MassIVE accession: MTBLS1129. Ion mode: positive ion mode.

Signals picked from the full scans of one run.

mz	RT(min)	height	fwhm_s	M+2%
785.585	9.04	5.5e3	27	-
248.059	9.06	3.7e3	3	-
185.111	9.10	3.8e3	2	-
780.548	9.13	1.1e4	28	-
759.570	9.13	9.5e3	24	-
758.567	9.15	2.5e4	25	-
217.107	9.17	6.4e3	6	-
405.258	9.18	7.4e3	12	-
147.931	9.22	1.8e4	61	-
149.931	9.24	1.7e4	65	-
220.023	9.24	4.7e3	5	-
444.329	9.25	3.7e3	62	-
229.142	9.29	6.0e3	12	-
217.107	9.33	7.3e3	3	-
220.026	9.33	4.7e3	9	-
166.103	9.37	5.8e3	9	-
229.139	9.37	6.1e3	5	-
236.073	9.37	3.4e3	13	-
236.070	9.45	3.6e3	5	-
217.104	9.48	7.9e3	16	-
209.204	9.50	2.0e4	1	-
284.298	9.50	1.9e4	3	-
310.313	9.50	7.7e3	1	-
316.933	9.50	7.1e3	2	-
393.214	9.50	6.8e3	2	-
167.995	9.50	6.0e3	1	-
229.142	9.52	7.7e3	7	-
166.107	9.52	5.9e3	4	-
361.237	9.52	3.8e3	7	-
166.104	9.52	5.8e3	5	-
217.104	9.53	8.5e3	3	-
533.399	9.55	3.6e3	4	-
532.403	9.55	1.2e4	2	-
248.055	9.56	3.5e3	59	-
220.023	9.62	5.2e3	14	-
229.139	9.66	7.3e3	18	-
236.073	9.67	4.0e3	8	-
236.070	9.72	3.6e3	3	-
123.092	9.73	1.2e4	146	-
220.026	9.74	5.0e3	3	-
220.023	9.76	4.9e3	2	-
220.026	9.81	4.9e3	5	-
416.364	9.89	5.8e3	5	-
229.139	9.90	7.8e3	5	-
166.106	9.91	6.8e3	24	-
217.104	9.97	1.1e4	24	-
209.204	10.00	2.1e4	2	-
332.334	10.00	1.6e4	2	-
338.345	10.00	1.1e4	2	-
393.212	10.00	1.0e4	2	-
316.933	10.00	7.6e3	2	-
312.329	10.00	7.6e3	2	-
280.098	10.00	7.1e3	1	-
167.995	10.00	6.6e3	1	-
375.213	10.00	4.9e3	3	-
140.998	10.00	4.0e3	1	-
382.318	10.00	3.9e3	2	-
236.073	10.01	5.0e3	14	-
229.139	10.01	8.7e3	14	-
810.596	10.01	4.2e3	32	-
220.023	10.03	5.2e3	19	-
783.566	10.03	3.4e3	17	-
279.092	10.09	1.1e4	80	-
558.484	10.15	1.4e4	4	-
217.104	10.15	1.1e4	10	-
518.494	10.15	1.0e4	4	10
492.474	10.16	4.2e3	5	11
430.378	10.21	2.3e4	5	-
217.104	10.27	1.0e4	5	-
229.142	10.36	6.8e3	3	-
236.070	10.38	4.9e3	8	-
220.023	10.46	5.4e3	22	-
137.108	10.49	3.8e3	143	-
284.298	10.50	1.5e4	2	-
393.213	10.50	8.4e3	3	-
312.328	10.50	6.8e3	3	-
280.097	10.50	6.7e3	2	-
316.931	10.50	5.3e3	1	-
318.932	10.50	4.1e3	3	-
111.091	10.51	1.5e4	12	-
138.103	10.51	9.5e3	138	-
150.102	10.51	7.5e3	14	-
109.076	10.51	5.6e3	146	-
125.085	10.52	2.3e4	144	-
230.141	10.52	3.5e3	12	-
97.076	10.53	8.3e3	4	-
199.188	10.53	3.5e3	32	-
149.082	10.55	4.8e3	116	-
185.115	10.56	7.6e3	6	-
338.340	10.57	3.4e3	9	-
217.104	10.57	1.5e4	6	-
149.931	10.58	1.1e4	2	-
254.138	10.58	5.3e3	2	-
437.196	10.58	4.9e3	3	-
316.929	10.58	3.7e3	2	-
441.297	10.58	3.4e3	3	-
118.122	10.58	2.5e4	6	-
669.415	10.58	2.2e4	2	-
361.233	10.58	1.7e4	3	-
121.966	10.58	1.4e4	2	-
